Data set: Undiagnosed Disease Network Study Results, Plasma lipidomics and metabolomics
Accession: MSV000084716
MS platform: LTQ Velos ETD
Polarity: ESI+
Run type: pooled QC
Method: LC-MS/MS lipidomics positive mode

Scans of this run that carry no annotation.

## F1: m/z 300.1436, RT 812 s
productMz = [283.1971, 282.1045, 273.2726, 271.0061, 270.3251, 265.1797, 258.0237, 256.2698, 254.3036, 242.1661, 239.9903, 237.2745, 225.2530, 223.0062, 214.8652, 211.1142, 209.1947, 205.1046, 199.2050, 195.1826, 165.1157, 160.0938, 159.1896, 145.1832, 128.1387, 114.0642, 109.0573, 106.0307];
ab = [100, 78, 5, 14, 4, 6, 5, 5, 14, 31, 11, 13, 8, 26, 4, 15, 4, 10, 5, 6, 12, 7, 4, 4, 15, 4, 4, 9];

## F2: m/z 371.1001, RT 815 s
productMz = [355.0694, 339.0383, 299.0609, 285.0094, 281.0510, 268.9778, 266.9987, 167.0552, 149.0446];
ab = [89, 5, 6, 100, 10, 4, 64, 1, 6];

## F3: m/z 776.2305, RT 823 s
productMz = [708.1552, 688.2161, 683.0374, 553.2388, 429.0911, 423.0751, 415.0397, 402.8041, 371.0995, 359.0281, 355.0694, 344.1312, 341.0172, 325.9153, 299.0620, 285.0097, 281.0512, 266.9985, 257.0960, 226.1225, 225.0428, 223.0631, 222.0539, 221.0883, 210.8432, 184.0729, 149.0450, 127.8977];
ab = [3, 3, 3, 3, 5, 3, 4, 3, 3, 20, 100, 3, 33, 3, 20, 22, 37, 13, 3, 3, 12, 21, 3, 3, 3, 23, 11, 3];

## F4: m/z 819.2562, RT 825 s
productMz = [801.7504, 800.8831, 775.4650, 773.3660, 761.2278, 759.4848, 746.4147, 745.7182, 738.4722, 734.9588, 734.0305, 657.5399, 656.5001, 649.4740, 619.5699, 559.6282, 537.3485, 536.3567, 535.3904, 517.4459, 514.4564, 470.9975, 457.3800, 411.2719, 324.9048, 285.0763, 284.0370, 283.0478];
ab = [13, 15, 6, 8, 22, 39, 6, 9, 6, 27, 31, 6, 6, 7, 8, 15, 29, 35, 15, 9, 7, 6, 8, 6, 6, 7, 14, 100];

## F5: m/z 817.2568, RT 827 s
productMz = [800.6964, 799.6621, 798.8261, 757.6593, 756.7554, 755.3911, 743.4290, 732.1385, 681.2930, 679.0002, 645.5204, 609.3365, 599.0430, 576.3203, 575.5626, 557.4430, 547.2164, 535.5648, 496.2995, 479.3841, 477.2488, 429.2395, 385.4353, 283.8206, 282.9865, 265.1522, 219.2032, 184.1093];
ab = [11, 14, 6, 3, 3, 2, 2, 4, 2, 2, 2, 2, 2, 4, 7, 36, 4, 39, 2, 2, 2, 2, 2, 2, 100, 2, 2, 6];

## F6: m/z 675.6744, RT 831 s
productMz = [186.0776, 185.0768, 184.0732, 124.9997];
ab = [12, 28, 100, 3];

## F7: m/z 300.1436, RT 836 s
productMz = [283.0429, 282.0216, 272.2026, 269.0881, 265.9442, 265.0382, 263.8620, 260.0814, 258.1962, 257.1739, 254.0532, 244.2986, 242.1405, 240.2085, 236.1528, 235.1551, 225.0723, 222.1639, 215.0170, 212.1725, 202.0946, 193.1605, 168.1077, 165.9915, 162.8749, 151.0910, 123.0256, 114.1255];
ab = [100, 27, 2, 6, 3, 6, 6, 2, 1, 1, 7, 5, 6, 23, 7, 2, 6, 4, 6, 3, 3, 3, 3, 4, 1, 6, 2, 2];

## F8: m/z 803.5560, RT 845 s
productMz = [786.3828, 785.6931, 784.5594, 730.3179, 729.4706, 728.4734, 673.6832, 562.1694, 561.2603, 506.1161, 504.9334, 221.0775, 220.0694, 219.0670, 205.1548, 204.0296, 203.0344, 188.0764];
ab = [30, 14, 5, 9, 4, 2, 1, 2, 2, 1, 2, 16, 78, 100, 1, 5, 7, 1];

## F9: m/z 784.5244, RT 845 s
productMz = [784.5283, 764.4547, 710.3034, 541.5865, 538.7806, 511.4749, 462.2151, 349.8411, 309.2825, 287.2917, 255.8410, 228.1172, 219.1743, 205.0766, 203.1423, 184.0731, 143.1087];
ab = [13, 5, 6, 6, 6, 6, 6, 6, 7, 5, 5, 5, 13, 6, 5, 100, 5];

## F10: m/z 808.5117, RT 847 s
productMz = [808.5139, 590.3476, 589.3440, 588.3412, 372.1795, 371.1768, 370.1737, 242.1598, 241.1564, 220.1777, 219.1744, 153.0107, 152.0067];
ab = [100, 7, 29, 12, 4, 26, 34, 4, 8, 4, 8, 1, 14];

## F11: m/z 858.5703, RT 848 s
productMz = [841.5056, 840.5989, 839.8790, 826.6767, 823.3023, 822.4857, 801.2842, 800.2272, 799.2267, 797.9850, 774.2903, 773.2056, 772.1948, 738.8970, 731.1628, 720.4381, 715.0528, 640.2023, 604.3278, 600.2806, 597.0892, 570.7031, 518.1524, 437.0017, 422.1075, 405.3387, 373.3994, 248.2198];
ab = [10, 45, 17, 21, 8, 52, 6, 9, 55, 8, 8, 25, 8, 8, 8, 9, 5, 100, 25, 6, 7, 7, 8, 7, 11, 5, 6, 8];

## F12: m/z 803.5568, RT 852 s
productMz = [737.8580, 706.0864, 638.6346, 638.0196, 499.3766, 409.8115, 336.7165, 221.1810, 220.1774, 219.1740, 203.1418, 184.0732, 136.1517, 111.1427, 105.0300, 99.0981];
ab = [1, 1, 1, 1, 1, 1, 1, 17, 81, 100, 2, 4, 1, 1, 1, 1];

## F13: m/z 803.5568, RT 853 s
productMz = [786.3757, 785.2540, 784.0307, 730.4871, 729.5897, 618.3205, 562.3040, 561.2234, 506.2143, 505.3074, 221.2156, 220.1329, 219.1523, 204.1260, 203.1429];
ab = [37, 9, 3, 9, 4, 1, 2, 3, 2, 2, 20, 71, 100, 3, 8];

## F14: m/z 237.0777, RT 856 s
productMz = [221.1650, 220.1377, 219.2203, 218.0412, 204.9160, 196.0991, 193.9287, 177.8789, 177.1523, 175.1785, 171.1554, 168.8894, 162.9778, 159.1935, 158.0864, 151.0802, 144.1681, 135.0694, 133.0772, 127.0368, 120.9368, 118.1134, 112.9428, 111.1155, 109.1062, 105.0024, 104.0714, 96.9331];
ab = [1, 9, 69, 16, 1, 1, 1, 3, 19, 6, 37, 3, 5, 13, 2, 4, 3, 6, 6, 8, 9, 4, 1, 2, 1, 12, 100, 3];

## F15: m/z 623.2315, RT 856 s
productMz = [615.5620, 614.9070, 606.2406, 605.2707, 588.4136, 576.4562, 567.3098, 565.4686, 564.3980, 563.2794, 539.0349, 537.7891, 535.3487, 511.1609, 502.9274, 433.1706, 407.2925, 367.2281, 363.1247, 337.3426, 313.2537, 293.2424, 201.1905, 171.1389, 169.1853, 158.9598, 140.9374, 128.0747];
ab = [4, 6, 7, 22, 4, 2, 100, 3, 4, 4, 4, 8, 3, 24, 2, 3, 3, 4, 4, 13, 10, 3, 2, 4, 3, 3, 3, 2];

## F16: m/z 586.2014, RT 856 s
productMz = [315.0930, 314.0946, 313.0949, 312.0974, 311.0962, 241.0719, 240.0766, 239.0757, 238.0797, 237.0791, 165.0574, 163.0603];
ab = [3, 3, 8, 3, 2, 17, 24, 100, 40, 69, 1, 1];

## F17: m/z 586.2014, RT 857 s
productMz = [537.0914, 536.2352, 535.1378, 375.0305, 374.1044, 373.0671, 315.1814, 313.0785, 241.0515, 240.0249, 239.0621, 238.1027, 237.0584];
ab = [100, 14, 2, 4, 2, 3, 1, 2, 4, 5, 17, 7, 9];

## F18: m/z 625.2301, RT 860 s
productMz = [616.3943, 608.4564, 607.2900, 606.5925, 579.3948, 569.3189, 568.4100, 567.2432, 565.5006, 564.8800, 541.0690, 540.1912, 537.1994, 495.2201, 489.9611, 482.5529, 435.2816, 387.1015, 337.3119, 331.0709, 323.1194, 315.3188, 313.3174, 279.1607, 257.0615, 248.2531, 237.0993, 141.0036];
ab = [9, 6, 31, 12, 7, 26, 8, 11, 6, 20, 17, 19, 6, 7, 9, 6, 7, 100, 11, 17, 6, 7, 6, 9, 9, 6, 8, 9];

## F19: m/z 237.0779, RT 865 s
productMz = [219.1800, 218.1545, 207.1098, 205.2493, 204.1781, 202.0251, 195.0344, 191.0798, 181.1630, 179.1462, 177.1809, 173.0097, 163.1032, 160.9635, 160.1221, 149.1337, 147.1080, 145.1872, 141.1310, 137.0996, 135.9330, 135.0100, 132.8403, 123.1338, 119.0864, 109.1180, 105.1092, 104.0432];
ab = [100, 9, 3, 3, 3, 5, 13, 13, 7, 26, 16, 13, 11, 7, 6, 3, 4, 5, 2, 6, 7, 14, 4, 7, 2, 7, 8, 93];

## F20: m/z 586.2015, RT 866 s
productMz = [494.6924, 461.7879, 313.0955, 241.0720, 240.0758, 239.0754, 238.0792, 237.0790, 236.9752, 128.1267, 118.0967];
ab = [3, 3, 8, 15, 23, 100, 44, 68, 4, 3, 3];

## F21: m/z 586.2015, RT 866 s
productMz = [569.5159, 568.7010, 537.1266, 536.2593, 534.9896, 528.3679, 501.1117, 451.0270, 387.2277, 375.1751, 373.1165, 372.2739, 315.1874, 313.2335, 312.3806, 311.1405, 241.0829, 240.0579, 239.0630, 238.0884, 237.0558];
ab = [2, 4, 100, 10, 2, 1, 1, 1, 1, 3, 1, 2, 1, 3, 1, 2, 3, 4, 16, 7, 9];

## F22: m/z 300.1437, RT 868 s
productMz = [283.2510, 282.2732, 280.1633, 259.3152, 254.2490, 244.2407, 240.7613, 240.1347, 237.2119, 227.2060, 226.2316, 218.1269, 215.1673, 200.0797, 196.2482, 195.2418, 194.2438, 192.2247, 176.1532, 171.1076, 169.1800, 165.0393, 152.2016, 131.9610, 123.0220, 98.0028, 97.0356, 73.0910];
ab = [100, 35, 2, 5, 12, 2, 4, 5, 4, 2, 7, 3, 1, 11, 3, 6, 1, 2, 4, 4, 3, 2, 3, 1, 4, 3, 3, 2];

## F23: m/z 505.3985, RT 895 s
productMz = [496.8977, 488.3367, 487.2817, 478.3634, 469.4530, 463.1169, 459.2889, 447.3089, 446.3369, 445.2828, 442.9894, 435.1073, 431.2200, 429.1975, 420.8986, 419.1837, 417.2514, 377.2536, 375.9836, 371.1269, 357.1118, 341.1088, 323.2176, 283.1234, 208.9690, 193.1247, 165.1834, 137.1574];
ab = [100, 15, 58, 6, 7, 3, 5, 11, 3, 14, 3, 4, 5, 5, 4, 5, 4, 3, 4, 3, 4, 3, 4, 9, 3, 3, 3, 3];

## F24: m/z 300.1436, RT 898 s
productMz = [283.1372, 282.1856, 281.2024, 258.0934, 239.9225, 236.0020, 218.0852, 216.0865, 215.0532, 208.0926, 205.2200, 200.0238, 197.0970, 195.0913, 193.8833, 186.8968, 180.9960, 174.9927, 171.0779, 170.0778, 168.0120, 131.0847, 127.0927, 114.0255, 109.0787, 101.0629, 96.0614, 83.0599];
ab = [100, 73, 5, 10, 22, 19, 13, 8, 7, 6, 6, 9, 8, 23, 16, 8, 4, 4, 5, 8, 21, 5, 3, 10, 5, 3, 6, 6];

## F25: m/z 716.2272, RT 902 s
productMz = [548.7444, 429.0873, 375.7671, 373.7507, 371.1010, 359.0284, 355.8433, 355.0695, 342.9942, 341.0173, 324.9838, 311.0967, 299.0612, 297.0814, 285.0095, 281.0509, 274.9751, 266.9986, 265.9099, 239.0943, 237.0792, 225.0424, 223.0634, 221.0845, 207.0332, 163.0604, 149.0447, 147.0647];
ab = [1, 15, 1, 1, 7, 31, 1, 100, 1, 46, 2, 2, 17, 2, 24, 26, 1, 12, 1, 1, 64, 8, 13, 4, 3, 3, 12, 2];

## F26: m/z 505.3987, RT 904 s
productMz = [505.4056, 501.9362, 496.9294, 488.9408, 488.3086, 487.2692, 473.2894, 469.3019, 463.3805, 459.3912, 457.4637, 447.1381, 445.2988, 431.1091, 420.1621, 417.1617, 415.3800, 407.2146, 399.2805, 371.2049, 356.9583, 329.2165, 321.2607, 300.0093, 284.9026, 283.0319, 282.1595, 281.0385];
ab = [30, 6, 81, 6, 42, 100, 8, 7, 9, 10, 5, 13, 22, 13, 12, 13, 6, 6, 8, 7, 8, 5, 5, 8, 6, 20, 9, 10];

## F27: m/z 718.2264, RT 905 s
productMz = [699.5098, 683.0721, 682.0225, 669.0181, 668.0394, 652.9352, 521.1152, 505.1422, 447.0135, 446.0884, 444.9819, 430.9878, 430.0115, 428.9901, 373.1265, 372.0078, 371.0300, 361.1700, 356.9968, 356.0169, 355.0515, 343.0489, 298.8702, 298.0596, 297.1382, 282.0457, 281.0367, 183.9919];
ab = [5, 48, 7, 100, 18, 15, 4, 3, 36, 22, 19, 79, 35, 43, 20, 10, 13, 3, 20, 7, 12, 3, 8, 3, 7, 4, 6, 4];

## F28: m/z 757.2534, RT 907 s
productMz = [745.7770, 739.6981, 738.9567, 721.5770, 716.8477, 714.6260, 713.1329, 701.6116, 700.5998, 699.7872, 698.5396, 697.3925, 696.5536, 694.4354, 673.3885, 671.7170, 659.7263, 655.6340, 630.3273, 627.2410, 620.9203, 616.4935, 615.3673, 492.2662, 483.2114, 457.2137, 437.2977, 426.0384];
ab = [18, 69, 50, 30, 19, 23, 19, 21, 42, 23, 100, 59, 22, 15, 28, 23, 22, 26, 35, 19, 16, 25, 36, 22, 19, 27, 19, 15];

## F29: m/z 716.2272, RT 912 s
productMz = [688.2173, 656.4365, 584.4615, 449.9290, 431.8134, 429.0863, 426.7746, 359.0282, 355.0693, 341.0171, 306.8368, 299.0623, 297.0832, 285.0097, 281.0510, 278.7383, 266.9974, 265.7983, 237.0792, 227.1514, 223.0620, 184.0731, 149.0446];
ab = [4, 4, 4, 5, 4, 14, 5, 22, 100, 34, 4, 18, 5, 20, 28, 4, 12, 4, 60, 4, 10, 16, 12];

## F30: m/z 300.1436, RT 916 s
productMz = [283.2276, 282.2155, 265.0284, 258.2313, 254.1004, 245.1315, 241.7820, 240.9363, 240.0394, 227.1486, 226.0511, 218.2325, 214.7577, 214.0652, 210.1059, 200.9800, 192.1327, 181.0437, 178.0405, 168.1302, 164.1890, 150.0175, 128.0598, 121.1029, 102.0352, 101.0828, 86.0951, 84.0934];
ab = [98, 100, 25, 7, 3, 7, 6, 16, 34, 9, 5, 9, 7, 14, 6, 5, 4, 3, 6, 11, 13, 4, 8, 3, 4, 6, 7, 3];

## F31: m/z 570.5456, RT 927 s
productMz = [553.3801, 552.2521, 514.5571, 496.3955, 371.1950, 328.3485, 327.2841, 310.2707, 283.2777, 272.2225, 271.3076, 254.2011, 253.2835, 225.0933, 207.1238, 173.0797, 172.1205, 163.0527, 158.1769, 153.1184, 151.0271, 149.0325, 144.0495, 136.9967, 134.9678, 125.0811, 123.0288, 121.0472];
ab = [10, 3, 2, 14, 4, 15, 2, 2, 2, 100, 7, 20, 2, 44, 4, 1, 3, 3, 3, 2, 3, 5, 2, 4, 8, 2, 4, 3];

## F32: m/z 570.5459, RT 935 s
productMz = [553.3594, 552.3726, 514.3211, 513.1953, 496.5056, 371.1521, 328.2765, 283.2609, 272.2425, 271.2764, 254.2317, 253.2074, 226.2358, 225.1381, 209.0825, 207.1016, 165.1333, 163.0758, 158.1076, 153.0149, 151.1638, 149.0874, 144.1431, 137.0729, 135.0044, 125.0203, 123.0811, 121.0760];
ab = [5, 4, 10, 2, 14, 3, 15, 2, 100, 5, 20, 4, 2, 44, 2, 5, 2, 5, 5, 4, 3, 5, 2, 4, 9, 2, 5, 6];

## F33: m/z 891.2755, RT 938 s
productMz = [874.6309, 873.5938, 872.8610, 833.2527, 832.3820, 831.6103, 830.9217, 829.6903, 817.5179, 816.4514, 806.4696, 805.4913, 666.2042, 649.4421, 631.4928, 627.5420, 625.5333, 620.1099, 619.2408, 609.4875, 601.5627, 593.1250, 592.1558, 573.6945, 546.1447, 545.1260, 302.8851, 283.0139];
ab = [28, 55, 21, 20, 28, 23, 28, 18, 22, 73, 45, 27, 56, 42, 75, 23, 46, 19, 54, 83, 31, 21, 52, 25, 29, 43, 100, 32];

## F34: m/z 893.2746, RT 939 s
productMz = [875.6339, 874.8071, 873.9775, 850.7559, 837.4440, 835.4954, 834.5104, 833.2072, 825.4721, 811.4382, 808.0699, 779.4999, 772.4061, 739.5140, 655.3384, 635.2451, 633.5189, 632.5966, 626.8551, 625.7736, 611.5563, 610.5223, 609.3030, 607.3632, 605.5202, 599.3091, 543.0145, 416.2009];
ab = [3, 9, 5, 4, 34, 4, 8, 5, 4, 6, 12, 4, 4, 3, 18, 4, 3, 11, 4, 4, 6, 4, 5, 100, 4, 14, 6, 5];

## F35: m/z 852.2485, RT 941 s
productMz = [834.7106, 817.1248, 816.3567, 815.0668, 793.4069, 792.3442, 610.5386, 592.5872, 591.9373, 579.0110, 570.5838, 569.5635, 505.0576, 504.1839, 503.1583, 447.0114, 445.2062, 431.1212, 429.0377, 373.0773, 372.0369, 371.0252, 356.9941, 356.0865, 354.9710, 282.9707, 282.1824, 280.9284];
ab = [4, 83, 20, 4, 8, 9, 10, 38, 5, 7, 41, 6, 7, 8, 7, 15, 7, 8, 4, 9, 5, 12, 26, 22, 40, 100, 5, 10];

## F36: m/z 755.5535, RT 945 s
productMz = [570.5471, 379.2251, 359.3285, 346.3327, 312.2527, 299.2578, 272.2965, 254.2858, 225.2212, 185.0769, 184.0732, 135.1167, 124.9996, 123.1169, 121.1011, 111.1173, 109.1009, 97.1011, 95.0853];
ab = [100, 1, 5, 5, 2, 5, 8, 2, 7, 12, 94, 2, 3, 2, 2, 1, 3, 1, 4];

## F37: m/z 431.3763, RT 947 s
productMz = [431.3747, 413.3739, 412.3685, 403.3450, 402.3835, 360.3218, 291.3357, 235.1573, 221.1457, 220.1213, 219.1640, 207.1016, 206.1429, 205.1185, 203.1116, 193.0956, 192.1082, 191.1138, 177.1009, 176.1368, 175.1216, 167.0233, 166.0649, 165.0639, 164.1079, 163.1097, 151.0654, 149.0538];
ab = [10, 52, 28, 31, 31, 5, 5, 5, 9, 10, 10, 16, 17, 19, 6, 6, 7, 10, 6, 5, 6, 64, 79, 100, 11, 11, 5, 7];

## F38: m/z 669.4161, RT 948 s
productMz = [657.1688, 600.8691, 559.2430, 551.8316, 499.2362, 456.0596, 402.2329, 286.1566, 284.7435, 225.2123, 212.8828, 180.2296, 130.1313, 117.0412];
ab = [71, 75, 67, 63, 100, 71, 78, 72, 81, 62, 66, 74, 58, 73];

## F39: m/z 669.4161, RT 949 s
productMz = [652.5185, 651.6408, 650.9319, 635.5145, 634.2755, 633.4518, 613.4145, 611.4285, 610.3039, 609.1444, 606.3678, 597.4091, 595.5154, 587.2049, 585.0748, 581.3386, 548.4838, 539.3352, 537.2178, 527.5571, 470.5011, 425.2750, 421.1150, 409.2931, 339.3355, 311.1357, 307.2184, 285.9146];
ab = [55, 100, 39, 14, 15, 19, 20, 78, 18, 86, 25, 12, 12, 29, 17, 13, 83, 36, 17, 12, 26, 21, 21, 19, 13, 29, 13, 14];

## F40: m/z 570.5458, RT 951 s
productMz = [553.3774, 514.3849, 496.5055, 495.8909, 330.3339, 328.2733, 310.3564, 283.2958, 271.3360, 254.2643, 253.2738, 225.1786, 209.1985, 198.1700, 172.1618, 165.1572, 163.0470, 158.1317, 153.0877, 151.0551, 149.0546, 144.1505, 137.0148, 136.1302, 135.0042, 125.0344, 123.0503, 120.9960];
ab = [6, 12, 38, 3, 3, 36, 5, 5, 16, 54, 4, 100, 3, 3, 7, 5, 9, 7, 9, 9, 17, 5, 13, 4, 22, 5, 12, 10];

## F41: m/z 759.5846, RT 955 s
productMz = [742.5627, 741.5009, 729.7249, 727.5317, 701.4752, 700.4953, 699.4769, 697.6380, 696.9321, 637.9816, 619.3836, 618.7543, 615.5969, 610.5306, 608.0297, 574.5758, 571.6636, 570.5252, 504.2200, 503.2258, 502.3192, 487.2833, 430.0945, 419.3656, 355.0589, 282.2043, 281.0202, 184.0627];
ab = [64, 56, 28, 23, 77, 62, 100, 31, 14, 17, 19, 67, 17, 17, 17, 21, 23, 21, 25, 18, 20, 15, 14, 13, 16, 14, 22, 38];

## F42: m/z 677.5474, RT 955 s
productMz = [186.0773, 185.0766, 184.0730, 124.9997];
ab = [14, 29, 100, 2];

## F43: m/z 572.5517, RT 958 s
productMz = [515.4901, 498.5442, 497.4898, 329.2918, 328.3107, 274.2426, 273.2481, 272.2516, 255.2532, 254.2294, 227.1543, 226.1662, 225.1408, 207.1524, 173.1246, 172.1243, 164.0646, 163.0325, 158.1422, 153.0547, 151.0499, 150.0596, 149.1230, 137.0602, 136.0075, 135.0351, 122.9989, 121.0251];
ab = [5, 5, 18, 18, 13, 12, 100, 88, 21, 19, 5, 38, 45, 5, 4, 4, 4, 6, 4, 4, 7, 5, 6, 8, 8, 12, 10, 4];

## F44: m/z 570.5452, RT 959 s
productMz = [553.4010, 514.2856, 496.4097, 329.2170, 328.2236, 299.2503, 283.2578, 273.1737, 272.2399, 254.2121, 253.2445, 225.1017, 207.1512, 177.1139, 172.1387, 171.2083, 165.2052, 164.1754, 163.1207, 158.1609, 153.0215, 151.0430, 149.0130, 144.0528, 137.0942, 134.9538, 123.0248, 121.0141];
ab = [2, 4, 12, 1, 16, 2, 2, 6, 100, 18, 2, 48, 4, 1, 3, 1, 2, 2, 3, 5, 3, 3, 7, 2, 5, 11, 6, 4];

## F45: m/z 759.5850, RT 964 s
productMz = [751.0221, 746.5602, 742.5808, 741.6510, 725.5375, 701.5435, 700.5167, 699.6794, 697.5023, 640.3069, 638.5576, 635.5628, 620.2568, 618.5121, 606.2290, 573.5612, 505.0346, 504.1855, 502.9997, 457.4052, 430.2292, 388.1332, 299.9988, 299.0974, 283.2521, 282.0963, 281.2020, 184.0604];
ab = [19, 16, 55, 93, 19, 100, 54, 67, 56, 17, 14, 21, 21, 30, 11, 12, 19, 30, 38, 13, 17, 11, 13, 14, 15, 15, 24, 30];

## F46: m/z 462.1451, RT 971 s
productMz = [430.0879, 412.3953, 360.0283, 359.0293, 356.0973, 342.0175, 341.0170, 223.0650, 213.9242, 170.8465, 157.1324, 149.0448, 149.0241, 147.0653, 127.1382, 99.9161];
ab = [29, 3, 56, 17, 3, 100, 28, 5, 3, 3, 4, 18, 3, 7, 4, 3];

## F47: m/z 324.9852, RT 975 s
productMz = [316.7792, 307.2514, 306.2437, 293.1559, 289.2986, 288.3611, 283.2125, 279.2207, 271.1924, 267.1144, 265.2163, 252.1201, 249.2715, 247.2819, 237.2767, 211.1475, 195.1473, 194.0052, 189.0599, 182.9764, 177.1899, 171.1103, 165.1439, 163.0887, 153.1415, 137.0813, 136.0115, 123.0449];
ab = [8, 100, 26, 15, 7, 6, 6, 27, 10, 8, 19, 6, 6, 13, 14, 6, 10, 6, 6, 12, 6, 8, 7, 6, 12, 23, 10, 6];

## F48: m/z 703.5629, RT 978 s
productMz = [685.4785, 684.5505, 186.0075, 185.0115, 184.0149];
ab = [14, 4, 10, 29, 100];

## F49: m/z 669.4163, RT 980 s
productMz = [652.4730, 651.5280, 650.8068, 648.5060, 639.1582, 633.8171, 616.5336, 611.8691, 611.2549, 606.8182, 567.6760, 552.6806, 550.4256, 545.4633, 544.6000, 535.3495, 533.6876, 512.9338, 511.2655, 509.4300, 416.4200, 369.1430, 355.0189, 339.1454, 295.3409, 279.3227, 246.2002, 193.0037];
ab = [4, 10, 3, 3, 6, 3, 3, 3, 100, 3, 6, 2, 3, 16, 9, 4, 3, 6, 2, 4, 3, 5, 2, 4, 2, 2, 3, 3];

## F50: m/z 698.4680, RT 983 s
productMz = [681.4315, 680.4573, 679.6400, 662.4343, 657.3798, 640.5900, 639.3730, 638.3098, 611.2024, 574.4540, 551.5878, 518.3828, 515.4689];
ab = [4, 6, 1, 2, 1, 1, 28, 17, 100, 2, 1, 2, 1];

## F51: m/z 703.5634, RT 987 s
productMz = [685.4607, 684.5092, 185.9624, 185.0092, 184.0065];
ab = [16, 1, 14, 28, 100];
